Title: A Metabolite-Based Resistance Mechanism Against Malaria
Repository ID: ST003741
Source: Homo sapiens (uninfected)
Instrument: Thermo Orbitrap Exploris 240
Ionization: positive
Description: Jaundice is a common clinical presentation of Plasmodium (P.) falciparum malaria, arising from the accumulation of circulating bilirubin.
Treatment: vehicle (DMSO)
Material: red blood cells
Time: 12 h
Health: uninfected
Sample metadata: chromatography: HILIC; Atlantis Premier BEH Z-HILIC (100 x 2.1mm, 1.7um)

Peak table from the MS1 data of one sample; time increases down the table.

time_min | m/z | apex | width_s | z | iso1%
15.90 | 890.4094 | 2.4e5 | 4 | - | -
15.90 | 723.4787 | 2.2e5 | 28 | - | -
15.90 | 844.1651 | 1.9e5 | 6 | - | -
15.90 | 756.4984 | 1.4e5 | 8 | - | -
15.90 | 798.6843 | 1.4e5 | 11 | - | -
15.90 | 760.2496 | 1.1e5 | 9 | - | -
15.90 | 104.0704 | 6.2e4 | 37 | - | -
15.92 | 800.2619 | 1.6e5 | 14 | - | -
15.92 | 891.5863 | 1.5e5 | 8 | - | -
15.92 | 892.4693 | 1.3e5 | 13 | - | -
15.92 | 795.9995 | 1.0e5 | 9 | - | -
15.92 | 801.3669 | 9.7e4 | 21 | - | -
15.92 | 847.2753 | 7.0e4 | 10 | - | -
15.93 | 893.9959 | 1.6e5 | 31 | - | -
15.93 | 844.7756 | 1.5e5 | 17 | - | -
15.93 | 805.5285 | 1.1e5 | 6 | - | -
15.93 | 894.4072 | 1.1e5 | 11 | - | -
15.93 | 839.4981 | 8.9e4 | 9 | - | -
15.93 | 801.4729 | 8.2e4 | 15 | - | -
15.93 | 128.0704 | 7.4e4 | 48 | - | -
15.95 | 799.5278 | 4.0e5 | 48 | - | -
15.95 | 759.5519 | 3.6e5 | 48 | - | -
15.95 | 842.2775 | 1.8e5 | 19 | - | -
15.95 | 796.3668 | 1.7e5 | 6 | - | -
15.95 | 838.9438 | 1.6e5 | 19 | - | -
15.95 | 841.8340 | 1.3e5 | 22 | - | -
15.95 | 802.2607 | 1.2e5 | 10 | - | -
15.95 | 838.6647 | 1.1e5 | 4 | - | -
15.95 | 756.3498 | 1.1e5 | 9 | - | -
15.95 | 97.0758 | 7.1e4 | 48 | - | -
15.95 | 795.3670 | 6.7e4 | 19 | - | -
15.95 | 848.9943 | 5.4e4 | 5 | 3 | 218
15.96 | 843.8339 | 4.3e5 | 5 | - | -
15.96 | 797.7373 | 1.5e5 | 5 | - | -
15.96 | 798.1566 | 1.4e5 | 9 | - | -
15.96 | 798.8422 | 1.3e5 | 6 | - | -
15.96 | 797.9997 | 1.2e5 | 32 | - | -
15.96 | 838.0525 | 9.1e4 | 7 | - | -
15.96 | 657.1223 | 7.9e4 | 12 | - | -
15.96 | 79.0210 | 6.2e4 | 48 | - | -
15.98 | 194.1172 | 3.0e5 | 16 | - | -
15.98 | 840.4429 | 1.8e5 | 6 | - | -
15.98 | 800.4203 | 1.6e5 | 27 | - | -
15.98 | 842.8868 | 1.5e5 | 7 | 3 | 112
15.98 | 799.9458 | 1.3e5 | 15 | - | -
15.98 | 845.0509 | 1.2e5 | 8 | - | -
15.98 | 850.2803 | 1.1e5 | 10 | - | -
15.98 | 849.0512 | 1.1e5 | 6 | - | -
15.98 | 762.1979 | 9.6e4 | 9 | - | -
15.98 | 798.8934 | 8.0e4 | 8 | - | -
15.98 | 794.6288 | 7.0e4 | 6 | - | -
15.98 | 760.0977 | 6.7e4 | 11 | - | -
15.98 | 801.0495 | 6.6e4 | 7 | - | -
15.99 | 844.9427 | 1.2e5 | 10 | - | -
15.99 | 758.6503 | 1.2e5 | 7 | - | -
16.01 | 799.9985 | 1.5e5 | 9 | - | -
16.01 | 723.5266 | 1.1e5 | 9 | - | -
16.01 | 839.3325 | 9.1e4 | 13 | - | -
16.01 | 888.4693 | 7.7e4 | 10 | - | -
16.01 | 838.1096 | 7.1e4 | 6 | - | -
16.01 | 186.9864 | 5.3e4 | 29 | - | -
16.01 | 80.0493 | 4.8e4 | 7 | - | -
16.02 | 757.5012 | 3.1e5 | 6 | - | -
16.02 | 798.9460 | 1.6e5 | 10 | - | -
16.02 | 756.5501 | 1.3e5 | 9 | - | -
16.02 | 845.7731 | 1.2e5 | 13 | - | -
16.02 | 892.5872 | 1.2e5 | 10 | - | -
16.02 | 800.4735 | 1.0e5 | 7 | - | -
16.02 | 887.6445 | 5.5e4 | 6 | - | -
16.04 | 893.8193 | 9.8e4 | 18 | - | -
16.04 | 801.3152 | 8.5e4 | 11 | - | -
16.05 | 721.1444 | 1.4e5 | 11 | - | -
16.05 | 797.7898 | 1.1e5 | 8 | - | -
16.05 | 845.5538 | 9.8e4 | 15 | 1 | 71
16.05 | 800.5261 | 9.6e4 | 11 | - | -
16.05 | 889.5267 | 9.4e4 | 11 | - | -
16.05 | 756.5990 | 7.4e4 | 10 | - | -
16.05 | 794.5234 | 6.0e4 | 13 | - | -
16.05 | 894.5823 | 5.5e4 | 11 | - | -
16.07 | 796.1045 | 1.6e5 | 13 | - | -
16.07 | 721.0961 | 1.4e5 | 11 | - | -
16.07 | 847.0530 | 1.3e5 | 24 | - | -
16.07 | 896.4685 | 1.1e5 | 30 | - | -
16.07 | 796.4205 | 1.0e5 | 8 | - | -
16.07 | 846.1100 | 8.7e4 | 7 | - | -
16.07 | 896.8813 | 7.4e4 | 7 | - | -
16.07 | 796.5249 | 7.3e4 | 8 | - | -
16.07 | 838.4956 | 6.4e4 | 6 | 3 | 156
16.09 | 843.3883 | 2.2e5 | 30 | - | -
16.09 | 794.6830 | 1.2e5 | 17 | - | -
16.09 | 378.0572 | 1.2e5 | 6 | - | -
16.09 | 832.1993 | 1.2e5 | 7 | - | -
16.10 | 757.4014 | 4.8e5 | 18 | - | -
16.10 | 842.4446 | 1.5e5 | 31 | - | -
16.10 | 759.7520 | 1.3e5 | 16 | - | -
16.10 | 887.3495 | 8.1e4 | 11 | - | -
16.10 | 832.4150 | 7.4e4 | 6 | - | -
16.10 | 887.2907 | 6.4e4 | 8 | - | -
16.12 | 794.7355 | 1.1e5 | 14 | - | -
16.12 | 896.7018 | 1.1e5 | 14 | - | -
16.12 | 850.5591 | 9.5e4 | 19 | - | -
16.12 | 796.4730 | 8.7e4 | 8 | - | -
16.12 | 848.8303 | 8.6e4 | 10 | 3 | 83
16.12 | 892.6453 | 8.1e4 | 6 | - | -
16.12 | 891.6460 | 7.8e4 | 7 | - | -
16.12 | 688.5930 | 7.4e4 | 11 | - | -
16.12 | 794.9988 | 6.0e4 | 8 | - | -
16.12 | 80.0493 | 5.4e4 | 6 | - | -
16.13 | 802.2069 | 1.1e5 | 8 | - | -
16.13 | 839.6087 | 1.0e5 | 18 | - | -
16.13 | 846.0620 | 8.1e4 | 17 | - | -
16.13 | 801.9452 | 7.6e4 | 11 | - | -
16.13 | 758.1994 | 6.9e4 | 6 | - | -
16.13 | 368.2193 | 5.0e4 | 12 | - | -
16.15 | 759.6519 | 2.7e5 | 6 | - | -
16.15 | 799.9451 | 1.6e5 | 5 | - | -
16.15 | 800.2084 | 1.5e5 | 11 | - | -
16.15 | 840.7222 | 1.2e5 | 8 | - | -
16.15 | 844.8877 | 1.1e5 | 9 | - | -
16.15 | 845.8301 | 1.1e5 | 19 | - | -
16.15 | 802.0482 | 1.1e5 | 15 | - | -
16.15 | 838.7762 | 1.0e5 | 48 | 3 | 116
16.15 | 891.5270 | 1.0e5 | 17 | - | -
16.15 | 850.3357 | 9.9e4 | 27 | - | -
16.15 | 759.8505 | 9.8e4 | 6 | - | -
16.15 | 797.6307 | 8.4e4 | 5 | - | -
16.15 | 851.6621 | 6.9e4 | 8 | - | -
16.15 | 760.2477 | 5.3e4 | 9 | - | -
16.16 | 892.9991 | 2.5e5 | 15 | - | -
16.16 | 428.0361 | 1.9e5 | 45 | - | -
16.16 | 759.9010 | 1.6e5 | 6 | - | -
16.16 | 796.1579 | 1.5e5 | 6 | - | -
16.16 | 844.2192 | 1.3e5 | 15 | - | -
16.16 | 802.3665 | 1.1e5 | 15 | - | -
16.16 | 896.5842 | 1.1e5 | 11 | - | -
16.16 | 892.7024 | 1.1e5 | 8 | - | -
16.16 | 843.2215 | 1.1e5 | 10 | - | -
16.16 | 838.0536 | 9.2e4 | 6 | - | -
16.16 | 839.6652 | 8.1e4 | 14 | 2 | 101
16.16 | 850.1116 | 7.8e4 | 6 | 3 | 154
16.18 | 850.1652 | 1.5e5 | 10 | - | -
16.18 | 757.6521 | 1.0e5 | 36 | - | -
16.18 | 839.4990 | 9.3e4 | 27 | - | -
16.18 | 852.3323 | 6.4e4 | 10 | - | -
16.18 | 801.4191 | 5.2e4 | 7 | - | -
16.19 | 757.2013 | 4.3e5 | 44 | - | -
16.19 | 757.1008 | 3.2e5 | 26 | - | -
16.19 | 844.4408 | 2.9e5 | 6 | - | -
16.19 | 845.2229 | 1.1e5 | 13 | - | -
16.19 | 888.2323 | 7.6e4 | 9 | - | -
16.19 | 896.4080 | 5.4e4 | 6 | - | -
16.21 | 759.3016 | 3.9e5 | 24 | 1 | 22
16.21 | 893.8777 | 1.2e5 | 4 | - | -
16.21 | 842.0000 | 1.1e5 | 23 | - | -
16.21 | 802.1548 | 1.1e5 | 28 | - | -
16.21 | 832.2012 | 8.9e4 | 5 | - | -
16.21 | 849.0515 | 8.7e4 | 6 | - | -
16.21 | 760.0503 | 7.5e4 | 12 | - | -
16.21 | 130.0860 | 6.3e4 | 44 | - | -
16.22 | 844.0014 | 2.4e5 | 15 | 2 | 97
16.22 | 723.1929 | 1.8e5 | 12 | - | -
16.22 | 894.0540 | 1.6e5 | 13 | - | -
16.22 | 799.8927 | 1.2e5 | 25 | - | -
16.22 | 794.5768 | 1.0e5 | 8 | - | -
16.22 | 845.1087 | 9.9e4 | 7 | - | -
16.22 | 723.5266 | 9.8e4 | 9 | - | -
16.22 | 891.9991 | 9.7e4 | 11 | - | -
16.22 | 832.4863 | 9.1e4 | 10 | - | -
16.22 | 887.4074 | 8.5e4 | 10 | - | -
16.22 | 895.7024 | 7.0e4 | 7 | - | -
16.24 | 843.2758 | 1.7e5 | 6 | - | -
16.24 | 800.5266 | 1.3e5 | 9 | - | -
16.24 | 850.2240 | 1.3e5 | 13 | - | -
16.24 | 796.7367 | 1.2e5 | 55 | 1 | 73
16.25 | 144.9566 | 1.6e5 | 162 | - | -
16.25 | 802.4713 | 1.2e5 | 11 | - | -
16.25 | 759.1011 | 1.1e5 | 32 | - | -
16.25 | 798.2631 | 9.9e4 | 34 | - | -
16.25 | 894.3504 | 9.8e4 | 12 | - | -
16.25 | 760.3996 | 9.5e4 | 6 | - | -
16.25 | 795.9990 | 8.0e4 | 8 | - | -
16.25 | 223.9880 | 5.5e4 | 30 | - | -
16.25 | 898.6456 | 4.8e4 | 6 | - | -
16.27 | 797.4753 | 2.9e5 | 6 | - | -
16.27 | 842.1109 | 1.6e5 | 6 | - | -
16.27 | 796.2621 | 1.6e5 | 17 | - | -
16.27 | 843.0553 | 1.2e5 | 38 | - | -
16.27 | 210.1096 | 9.3e4 | 55 | - | -
16.27 | 802.1034 | 9.1e4 | 10 | - | -
16.27 | 845.8871 | 8.8e4 | 8 | - | -
16.27 | 759.9980 | 8.7e4 | 10 | - | -
16.27 | 796.5786 | 7.8e4 | 17 | - | -
16.27 | 714.9760 | 7.3e4 | 16 | - | -
16.27 | 762.1995 | 7.2e4 | 8 | - | -
16.27 | 839.0529 | 7.1e4 | 7 | - | -
16.27 | 126.0547 | 5.8e4 | 23 | - | -
16.27 | 805.6874 | 5.1e4 | 9 | - | -
16.27 | 114.0547 | 4.8e4 | 6 | - | -
16.29 | 375.3212 | 1.3e5 | 49 | - | -
16.29 | 847.1082 | 1.2e5 | 15 | - | -
